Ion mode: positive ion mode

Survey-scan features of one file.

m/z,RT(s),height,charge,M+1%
780.533,896,1.7e1,-,-
149.938,896,1.6e1,-,-
244.885,896,1.1e1,-,-
715.204,896,8.1e0,-,-
100.078,896,7.1e0,-,-
142.993,897,1.5e1,-,-
297.085,897,1.0e1,-,-
199.179,897,6.2e0,-,-
410.351,898,8.1e0,-,-
528.415,898,8.1e0,-,-
228.204,898,4.1e0,-,-
1012.390,898,3.0e0,-,-
153.125,899,1.1e1,-,-
137.962,899,8.1e0,-,-
179.073,899,7.1e0,-,-
553.447,899,4.1e0,-,-
427.375,900,1.6e1,-,-
646.378,900,1.4e1,-,-
484.379,901,1.3e1,-,-
106.911,901,7.1e0,-,-
336.320,902,1.0e1,-,-
615.480,902,8.1e0,-,-
135.974,903,1.6e1,-,-
172.984,904,1.0e1,-,-
760.590,904,9.1e0,-,-
270.283,904,9.1e0,-,-
526.424,905,1.7e1,-,-
171.149,905,1.3e1,-,-
114.959,905,5.2e0,-,-
394.338,905,5.1e0,-,-
119.956,905,5.1e0,-,-
103.960,906,1.0e1,-,-
100.132,906,4.1e0,-,-
716.539,907,2.1e1,-,-
223.988,907,1.7e1,-,-
100.961,907,1.4e1,-,-
108.909,907,1.0e1,-,-
111.519,909,2.2e1,-,-
102.092,909,1.9e1,-,-
713.477,909,1.8e1,-,-
102.508,909,1.5e1,-,-
241.891,909,1.4e1,-,-
113.016,909,9.1e0,-,-
284.911,910,1.5e1,-,-
686.406,910,1.3e1,-,-
183.961,910,8.2e0,-,-
108.515,910,8.1e0,-,-
728.474,910,8.1e0,-,-
149.935,911,1.9e1,-,-
746.562,911,1.9e1,-,-
140.974,911,1.8e1,-,-
170.094,911,1.3e1,-,-
171.152,911,1.1e1,-,-
302.905,911,9.4e0,-,-
536.169,912,2.0e1,-,-
282.276,912,2.0e1,-,-
391.289,912,1.6e1,-,-
183.966,912,1.3e1,-,-
172.988,912,1.2e1,-,-
119.962,912,8.1e0,-,-
244.884,913,1.5e1,-,-
628.505,913,1.0e1,-,-
430.363,913,9.8e0,-,-
141.993,913,8.6e0,-,-
135.970,914,1.4e1,-,-
687.409,914,8.0e0,-,-
144.985,915,1.7e1,-,-
410.346,915,6.1e0,-,-
354.289,915,5.1e0,-,-
584.472,916,1.8e1,-,-
141.961,916,1.8e1,-,-
482.828,916,1.3e1,-,-
611.193,916,7.1e0,-,-
622.288,917,1.4e1,-,-
102.128,917,1.0e1,-,-
780.559,918,2.1e1,-,-
170.094,918,1.3e1,-,-
149.026,918,1.2e1,-,-
149.936,919,1.7e1,-,-
270.281,919,1.5e1,-,-
714.492,919,1.2e1,-,-
137.966,919,1.0e1,-,-
586.447,919,5.1e0,-,-
527.437,920,1.3e1,-,-
396.337,920,1.0e1,-,-
108.518,920,9.8e0,-,-
106.913,920,6.4e0,-,-
380.347,920,5.1e0,-,-
570.458,921,2.0e1,-,-
223.990,921,1.9e1,-,-
571.466,921,1.4e1,-,-
589.482,921,1.0e1,-,-
119.957,921,8.1e0,-,-
102.097,922,1.6e1,-,-
100.957,923,1.2e1,-,-
927.251,924,1.8e1,-,-
615.488,924,1.4e1,-,-
747.573,924,8.1e0,-,-
713.460,925,2.1e1,-,-
813.206,925,8.1e0,-,-
156.988,925,6.6e0,-,-
108.908,926,1.0e1,-,-
790.597,926,9.1e0,-,-
111.520,926,7.7e0,-,-
600.471,926,5.9e0,-,-
641.484,926,5.1e0,-,-
611.190,927,1.0e1,-,-
284.916,927,9.1e0,-,-
128.032,927,7.4e0,-,-
102.010,927,5.3e0,-,-
228.196,928,2.0e1,-,-
482.828,928,1.9e1,-,-
141.000,928,1.6e1,-,-
158.967,928,5.2e0,-,-
101.967,929,1.8e1,-,-
371.098,929,8.1e0,-,-
646.376,930,2.1e1,1,43
615.505,930,1.4e1,-,-
606.348,930,1.3e1,-,-
183.966,930,8.1e0,-,-
144.986,932,1.5e1,-,-
571.465,932,1.2e1,-,-
758.225,932,7.0e0,-,-
241.890,933,1.0e1,-,-
678.257,933,9.1e0,-,-
377.324,933,8.1e0,-,-
149.938,934,1.5e1,-,-
482.406,934,1.5e1,-,-
366.320,934,8.1e0,-,-
568.215,934,5.1e0,-,-
467.345,934,4.1e0,-,-
574.338,934,3.0e0,-,-
429.404,935,1.8e1,-,-
927.236,935,1.3e1,-,-
826.494,935,5.1e0,-,-
144.982,936,1.4e1,-,-
746.574,936,1.3e1,-,-
468.384,936,7.8e0,-,-
291.251,936,7.4e0,-,-
533.369,936,4.1e0,-,-
663.458,937,1.1e1,-,-
401.280,937,7.0e0,-,-
143.000,937,6.6e0,-,-
223.986,938,1.8e1,-,-
716.220,938,1.0e1,-,-
802.545,938,9.1e0,-,-
142.096,938,6.1e0,-,-
615.496,939,2.0e1,-,-
768.535,939,1.5e1,-,-
106.910,939,1.3e1,-,-
799.536,939,1.3e1,-,-
236.170,939,1.1e1,-,-
542.424,939,1.0e1,-,-
137.968,939,9.1e0,-,-
723.461,939,5.1e0,-,-
686.422,940,1.8e1,-,-
139.987,940,1.3e1,-,-
108.517,940,6.8e0,-,-
606.340,941,1.7e1,-,-
527.437,941,9.1e0,-,-
528.423,942,1.4e1,-,-
172.984,942,9.1e0,-,-
705.530,942,6.4e0,-,-
272.277,943,1.3e1,-,-
244.894,943,1.1e1,-,-
807.206,943,7.1e0,-,-
103.956,944,1.1e1,-,-
647.391,945,9.1e0,-,-
207.161,945,6.1e0,-,-
102.505,945,6.1e0,-,-
102.091,946,2.2e1,-,-
391.280,946,2.1e1,-,-
171.152,946,1.4e1,-,-
419.329,946,5.1e0,-,-
427.379,947,2.0e1,-,-
620.434,947,1.0e1,-,-
655.283,947,9.1e0,-,-
174.986,947,7.2e0,-,-
144.981,948,1.8e1,-,-
482.823,948,1.2e1,-,-
396.329,948,1.0e1,-,-
542.421,948,7.1e0,-,-
424.373,948,6.1e0,-,-
120.058,948,4.1e0,-,-
170.103,949,1.3e1,-,-
483.418,949,1.1e1,-,-
747.577,949,9.1e0,-,-
791.244,949,8.1e0,-,-
101.507,950,1.5e1,-,-
103.958,950,7.2e0,-,-
142.094,950,5.5e0,-,-
245.880,951,2.0e1,-,-
649.425,951,7.1e0,-,-
429.079,951,6.1e0,-,-
468.399,952,1.3e1,-,-
539.174,952,1.0e1,-,-
111.520,952,8.1e0,-,-
199.184,952,8.1e0,-,-
758.224,952,7.1e0,-,-
611.192,953,1.6e1,-,-
